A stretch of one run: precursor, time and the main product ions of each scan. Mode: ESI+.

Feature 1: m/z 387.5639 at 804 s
+++ (above 33% of base peak) | 341.306 342.322
++ (8-33%) | 232.982 240.979 254.149 255.109 267.216
+ (below 8%) | 111.140 137.109 144.959 151.136 167.100 210.971 234.995 239.066 241.985 242.989 247.011 248.145 249.097 268.263 303.137 343.310

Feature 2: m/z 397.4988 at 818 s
+++ (above 33% of base peak) | 215.101 228.109 270.184 282.999 293.103 311.256 312.245 377.289 378.324
++ (8-33%) | 132.147 157.897 163.116 239.303 241.155 252.208 255.136 256.115 279.104 294.209 297.183 298.116 307.178 349.715 355.303 356.724 357.060 379.209 395.365

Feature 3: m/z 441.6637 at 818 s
+++ (above 33% of base peak) | 233.162 423.254
++ (8-33%) | 147.101 149.079 159.060 163.144 173.031 187.114 189.164 191.178 203.132 207.086 215.191 225.117 243.244 246.137 247.135 271.217 287.106 341.182 379.216 394.700 413.296 422.897 424.218 425.314 427.365
+ (below 8%) | 344.257

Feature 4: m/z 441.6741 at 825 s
+++ (above 33% of base peak) | 401.810 405.311 423.235 424.309 425.339
++ (8-33%) | 135.119 185.138 186.171 197.991 217.166 233.256 245.151 261.067 283.156 286.348 311.216 325.170 329.056 331.298 341.171 385.960 395.271 397.161 399.202 412.755 419.429 422.263 432.210

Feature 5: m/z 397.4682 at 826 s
+++ (above 33% of base peak) | 217.048 311.191 312.183 378.288
++ (8-33%) | 167.147 189.045 210.178 216.064 240.244 242.135 252.087 270.205 280.188 294.110 300.209 308.315 309.196 313.147 339.021 349.667 352.070 355.151 366.022 374.086 379.307 380.042 380.302 381.709

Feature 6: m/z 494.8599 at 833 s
+++ (above 33% of base peak) | 270.277 413.312
++ (8-33%) | 197.101 283.129 293.241 334.042 339.205 351.225 414.245 421.334 435.222 454.233 473.762 475.365 476.134 476.346 477.403
+ (below 8%) | 277.242 314.304 321.338 354.120 367.292 414.443 433.211 447.410 450.331 469.345 485.024

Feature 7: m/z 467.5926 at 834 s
+++ (above 33% of base peak) | 268.053 281.116 311.011 312.386 327.329 330.989 354.981 375.178 418.165 423.029 423.188 448.297 450.273 458.022 459.323
++ (8-33%) | 280.192 283.142 299.116 325.235 329.199 332.179 336.054 339.237 381.241 411.241 427.121 433.395 451.299

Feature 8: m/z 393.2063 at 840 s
+++ (above 33% of base peak) | 149.046 279.099 281.108
++ (8-33%) | 113.121 150.023 167.074 279.961 375.274
+ (below 8%) | 112.906 114.082 151.959 168.079 259.883 260.149 260.279 260.939 261.267 261.854 270.178 275.209 282.165 283.084 323.272 328.150 345.842 350.272 374.332 377.303

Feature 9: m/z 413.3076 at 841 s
+++ (above 33% of base peak) | 301.088 411.355
++ (8-33%) | 302.124
+ (below 8%) | 157.084 170.839 171.033 188.946 190.976 214.111 236.990 239.127 269.153 279.084 285.056 286.242 293.022 303.050 313.193 332.928 336.022 369.398 373.179 393.155 393.340 394.258 395.273 396.285 397.422

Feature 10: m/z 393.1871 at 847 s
+++ (above 33% of base peak) | 149.020 167.024 279.075 281.156
++ (8-33%) | 113.036 150.014 260.149 260.921 261.171 268.169 269.167 278.835 279.231 335.282 373.211 375.285
+ (below 8%) | 195.048 228.084 265.225 267.149 278.022 280.033 282.172 306.772 309.264 348.265 361.155 377.147

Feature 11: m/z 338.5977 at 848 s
+++ (above 33% of base peak) | 303.302 321.275
++ (8-33%) | 149.148 163.145 304.332 322.328
+ (below 8%) | 109.143 125.169 142.085 153.176 167.135 170.206 177.146 179.196 191.188 193.172 205.239 209.146 212.223 226.252 233.289 237.188 247.153 251.253 254.254 268.271 282.339 305.304

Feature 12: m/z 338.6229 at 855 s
+++ (above 33% of base peak) | 303.298 321.289
++ (8-33%) | 149.109 163.169 233.196
+ (below 8%) | 111.082 114.130 125.090 135.145 139.056 151.072 170.147 177.208 185.053 186.948 191.145 195.175 207.071 212.223 213.041 219.179 240.188 247.282 252.202 253.063 254.199 304.304 322.340

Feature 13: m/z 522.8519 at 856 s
+++ (above 33% of base peak) | 298.335
++ (8-33%) | 151.069 219.121 255.054 271.262 277.238 291.149 299.373 315.156 330.780 360.168 376.257 393.184 404.294 419.332 420.364 461.320 463.370 465.368 476.376 477.262 477.890 478.229 479.276 503.440 505.125 505.382 506.304

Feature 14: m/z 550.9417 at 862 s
+++ (above 33% of base peak) | 298.338
++ (8-33%) | 299.368
+ (below 8%) | 377.241 393.085 505.282 507.554 533.491

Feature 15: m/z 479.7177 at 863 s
+++ (above 33% of base peak) | 197.070
++ (8-33%) | 393.352 435.322 463.291
+ (below 8%) | 155.151 168.972 239.128 265.219 310.678 327.117 349.184 349.772 374.209 400.100 407.388 409.228 415.399 418.223 418.401 419.241 422.209 439.291 451.337 457.794 458.899 462.166 462.450 467.758

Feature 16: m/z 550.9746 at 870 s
+++ (above 33% of base peak) | 298.353 439.319
++ (8-33%) | 297.153 343.173 393.180 425.175 491.223 505.329 533.225 534.411
+ (below 8%) | 237.081 287.100 296.315 344.168 377.306 381.311 394.187 420.332 431.128 433.261 441.332 461.363 463.343 487.309 531.371 531.619 532.526 549.240

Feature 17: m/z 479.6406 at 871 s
+++ (above 33% of base peak) | 197.036
++ (8-33%) | 136.951 198.208 226.946 239.137 240.173 241.219 243.084 271.155 283.106 335.117 350.147 352.243 353.225 365.193 367.297 374.272 421.446 424.085 433.929 434.272 435.387 457.295 460.321 461.364 462.327 463.277 471.335

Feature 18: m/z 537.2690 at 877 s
+++ (above 33% of base peak) | 255.111
++ (8-33%) | 197.116 213.100 374.266 433.307 491.383 492.406
+ (below 8%) | 198.063 239.068 256.131 373.236 375.275 417.298 421.294 427.366 434.301 435.410 475.267 477.195 478.364 520.523 527.752 535.170

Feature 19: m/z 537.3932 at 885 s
+++ (above 33% of base peak) | 255.140
++ (8-33%) | 197.088 256.155
+ (below 8%) | 213.030 253.166 257.094 331.165 374.192 407.392 425.134 433.345 491.374 497.249 520.374 535.280

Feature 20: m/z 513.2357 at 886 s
+++ (above 33% of base peak) | 255.146 511.248
++ (8-33%) | 283.294 284.136 287.170 327.147 455.292 477.265 494.367 495.361 496.424 511.461
+ (below 8%) | 197.072 256.253 265.097 279.093 367.237 422.494 427.267 443.331 444.684 454.523 467.354 471.361 479.275 482.393 492.086 494.908

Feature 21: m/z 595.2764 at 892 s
+++ (above 33% of base peak) | 313.154
++ (8-33%) | 255.144 271.141 314.213 317.203 593.497
+ (below 8%) | 256.049 272.075 273.165 301.145 312.270 315.154 316.141 325.162 326.185 342.380 347.094 407.322 437.210 483.318 489.272 503.366 509.158 548.189 576.550 577.544 578.928 579.295

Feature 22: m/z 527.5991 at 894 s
+++ (above 33% of base peak) | 256.175 327.200 491.366
++ (8-33%) | 197.081 221.123 255.071 270.250 273.167 283.285 324.116 328.173 357.236 369.195 415.155 433.349 434.335 458.109 469.337 481.740 483.152 483.386 492.371 504.273 508.402 509.170 509.368 510.397 511.423

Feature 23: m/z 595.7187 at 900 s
+++ (above 33% of base peak) | 313.184
++ (8-33%) | 255.140 271.137 314.208
+ (below 8%) | 213.069 325.094 483.415 485.385 576.506 577.240

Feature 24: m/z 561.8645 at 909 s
+++ (above 33% of base peak) | 185.162 267.269 374.223 433.315 523.378 524.376
++ (8-33%) | 183.101 197.060 233.137 276.160 304.272 312.219 313.165 320.215 332.132 390.211 393.192 421.286 434.330 461.392 465.333 503.194 517.328 531.274 542.329 543.453 544.546 545.262

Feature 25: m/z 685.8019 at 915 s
+++ (above 33% of base peak) | 515.299
++ (8-33%) | 403.271 405.476 429.026 468.272 497.022 599.116 612.337 619.317 619.653 640.299 649.490 649.776 660.147 664.542 681.741 683.409
+ (below 8%) | 364.241 405.053 437.396 489.147 493.398 497.371 511.303 599.433 651.553 667.400 682.432

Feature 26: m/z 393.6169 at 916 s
+++ (above 33% of base peak) | 268.166 269.166
++ (8-33%) | 199.114 267.184 335.249
+ (below 8%) | 171.151 173.136 175.167 197.090 201.134 211.142 213.169 215.170 223.155 225.092 227.129 249.181 251.144 253.181 265.198 270.208 283.228 291.183 309.166 323.188 336.279 375.288 376.346

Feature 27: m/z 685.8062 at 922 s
+++ (above 33% of base peak) | 362.241 403.053 471.178 507.212 552.367 559.834 568.647 583.335 597.319 611.178 625.460 627.249 647.803
++ (8-33%) | 302.907 383.178 405.332 429.242 515.320 522.337 531.551 573.210 585.334 595.522 611.521 640.426 643.209 650.521 672.208

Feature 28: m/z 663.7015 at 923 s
+++ (above 33% of base peak) | 551.289 607.315 608.319
++ (8-33%) | 495.274 552.284
+ (below 8%) | 496.248 551.773 553.280 607.758 609.338

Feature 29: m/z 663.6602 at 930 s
+++ (above 33% of base peak) | 551.283 607.332 608.289
++ (8-33%) | 495.225 552.268
+ (below 8%) | 496.285 549.381 550.329 553.332 609.231 609.464

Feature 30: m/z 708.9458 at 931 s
+++ (above 33% of base peak) | 663.407 664.361
++ (8-33%) | 607.335 608.333 665.428
+ (below 8%) | 429.292 551.302 639.433 640.454

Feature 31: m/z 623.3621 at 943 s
+++ (above 33% of base peak) | 621.442
++ (8-33%) | 299.193 325.115 519.463 547.481
+ (below 8%) | 263.197 277.154 326.123 341.260 344.170 367.179 395.417 419.105 464.471 469.040 529.570 539.434 548.463 553.261 576.471 577.164 605.213 621.727

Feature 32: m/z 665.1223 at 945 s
+++ (above 33% of base peak) | 551.255 607.307 663.458
++ (8-33%) | 411.320 495.213 552.292 608.278 662.748
+ (below 8%) | 299.154 336.163 409.433 412.253 463.286 496.215 497.202 540.303 544.375 550.289 553.346 555.333 577.359 603.360 605.364 606.300 609.206 617.425 624.409 645.348

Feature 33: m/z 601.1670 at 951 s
+++ (above 33% of base peak) | 319.226
++ (8-33%) | 320.184 349.155 599.398
+ (below 8%) | 281.288 327.325 350.143 531.309 583.137

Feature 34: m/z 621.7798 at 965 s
+++ (above 33% of base peak) | 325.104 367.229
++ (8-33%) | 299.146 313.174 335.271 341.242 343.175 357.110 364.334 385.319 391.054 396.225 418.178 442.490 496.398 534.272 553.245 561.135 575.279 577.549 580.279 594.584 599.023 603.425 604.457 610.960 619.410
+ (below 8%) | 368.273

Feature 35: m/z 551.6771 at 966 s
+++ (above 33% of base peak) | 295.151 327.174 343.109 509.370 549.433
++ (8-33%) | 255.173 283.209 291.095 292.272 296.100 298.318 305.155 321.165 323.241 384.741 393.143 413.491 418.308 425.147 440.332 465.187 466.232 472.491 491.248 493.469 510.415 522.449 533.220

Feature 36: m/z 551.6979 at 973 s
+++ (above 33% of base peak) | 277.161 298.310 320.231 393.105 394.142 395.169 464.427 465.212 467.276 506.315 532.340 533.315 534.480 536.127
++ (8-33%) | 217.206 225.022 260.124 313.134 323.242 402.803 425.108 434.253 453.244 487.375 506.023 518.270 532.696 534.203

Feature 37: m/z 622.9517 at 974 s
+++ (above 33% of base peak) | 325.142
++ (8-33%) | 299.230 326.155 619.467 620.405 621.364
+ (below 8%) | 301.160 319.271 327.259 343.197 349.065 419.149 481.382 537.471 551.320 551.528 552.444 553.320 585.391 605.568 617.373

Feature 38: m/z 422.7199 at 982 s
+++ (above 33% of base peak) | 134.122 336.232 337.270
++ (8-33%) | 148.124 296.220 322.275 338.260
+ (below 8%) | 135.142 176.108 180.085 194.094 195.103 210.155 297.250 324.194 350.239 350.410 351.261 364.246 377.233

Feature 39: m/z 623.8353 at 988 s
+++ (above 33% of base peak) | 325.132
++ (8-33%) | 299.170 326.144
+ (below 8%) | 417.337 551.330 552.417 553.437 554.415 596.415

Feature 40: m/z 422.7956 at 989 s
+++ (above 33% of base peak) | 336.273 337.271
++ (8-33%) | 134.122 148.131 296.223 338.322 350.302
+ (below 8%) | 120.124 135.143 297.275 322.246 323.190 351.280 352.194 377.115

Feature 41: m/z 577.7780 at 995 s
+++ (above 33% of base peak) | 195.040 205.240 261.084 283.209 298.207 320.352 432.405 449.365 467.159 469.303 475.176 493.209 541.525 549.053 559.023 559.300 560.204 561.335 575.834
++ (8-33%) | 188.084 275.246 279.115 305.085 321.115 357.022 402.209 441.317 559.896

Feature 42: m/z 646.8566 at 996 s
+++ (above 33% of base peak) | 583.440 584.413
++ (8-33%) | 243.199 261.153
+ (below 8%) | 225.175 239.136 262.119 285.177 286.147 303.216 304.106 539.475 565.401 566.365 585.461 600.983 601.411

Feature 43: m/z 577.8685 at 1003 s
+++ (above 33% of base peak) | 576.311
++ (8-33%) | 185.047 195.116 297.050 333.148 393.213 405.236 447.320 475.303 513.120 531.270 533.102 533.292 559.268 561.345 575.295
+ (below 8%) | 238.116 239.092 275.147 281.240 296.211 327.208 339.023 451.241 530.192 558.293 559.469 560.458

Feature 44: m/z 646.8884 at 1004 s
+++ (above 33% of base peak) | 583.449 584.445
++ (8-33%) | 261.104 565.507 585.418
+ (below 8%) | 225.178 239.141 243.126 269.172 285.129 303.154 557.565 566.462 601.438 602.517 609.335 610.375 629.340 645.319

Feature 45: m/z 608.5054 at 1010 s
+++ (above 33% of base peak) | 355.051 519.104 547.437 549.678 563.773 590.331
++ (8-33%) | 277.186 281.148 296.898 335.213 339.360 347.260 358.064 365.290 384.366 438.678 439.117 450.459 493.300 495.210 523.149 529.430 543.329 548.341 551.262 580.403 603.085 606.383

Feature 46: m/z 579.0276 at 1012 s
+++ (above 33% of base peak) | 297.197 577.369
++ (8-33%) | 255.079 298.226 299.059 305.075 326.208 405.207 419.313 469.190 494.199
+ (below 8%) | 277.032 287.251 328.212 347.143 351.303 354.243 363.218 399.346 425.214 453.202 518.108 519.345 533.114 541.289 544.366 559.569 560.454

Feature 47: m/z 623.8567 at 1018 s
+++ (above 33% of base peak) | 325.155
++ (8-33%) | 299.138 326.157 343.204 349.097 419.227 619.394 621.436
+ (below 8%) | 300.219 327.177 389.273 411.277 417.238 425.392 443.207 453.389 469.138 485.222 513.217 537.275 551.412 552.380 553.386 579.413 581.416 607.385 619.600 620.475

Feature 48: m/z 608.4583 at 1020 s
+++ (above 33% of base peak) | 355.026 365.223 591.326 606.368
++ (8-33%) | 299.174 302.053 325.172 338.272 356.423 359.023 394.147 413.191 435.216 436.468 474.272 476.272 496.355 540.321 549.443 550.303 551.270 561.353 563.275 571.520 580.211 589.309 590.506 592.424

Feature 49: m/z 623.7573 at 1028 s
+++ (above 33% of base peak) | 325.148
++ (8-33%) | 299.232 326.170 419.183 469.096 621.359
+ (below 8%) | 271.078 273.056 287.060 331.026 337.292 341.237 343.238 349.075 362.164 453.292 477.303 511.191 551.364 552.392 553.380 577.245 579.269 581.456 604.480 607.309 620.309 621.667

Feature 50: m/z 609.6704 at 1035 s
+++ (above 33% of base peak) | 355.122 355.974 367.326
++ (8-33%) | 257.116 269.214 326.176 337.741 370.055 385.344 420.724 436.209 441.334 463.548 474.336 476.428 490.272 496.297 519.432 532.090 541.702 562.178 563.358 573.502 591.177 591.486 591.943 592.513 593.128

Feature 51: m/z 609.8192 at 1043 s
+++ (above 33% of base peak) | 355.028 356.029
++ (8-33%) | 183.145 269.042 312.237 313.295 328.189 353.168 367.265 393.220 395.087 427.457 477.783 482.357 505.489 510.240 519.418 524.625 525.371 540.701 552.333 587.516 589.803 590.313 591.145 591.463 592.331 604.361

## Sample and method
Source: Fungi
Mass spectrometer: amaZon X
Preparation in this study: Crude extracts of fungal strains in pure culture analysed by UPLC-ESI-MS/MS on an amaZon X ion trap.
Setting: root endosphere isolate
Method: UPLC-ESI-MS/MS, amaZon X
Material: crude extract of pure fungal culture
Data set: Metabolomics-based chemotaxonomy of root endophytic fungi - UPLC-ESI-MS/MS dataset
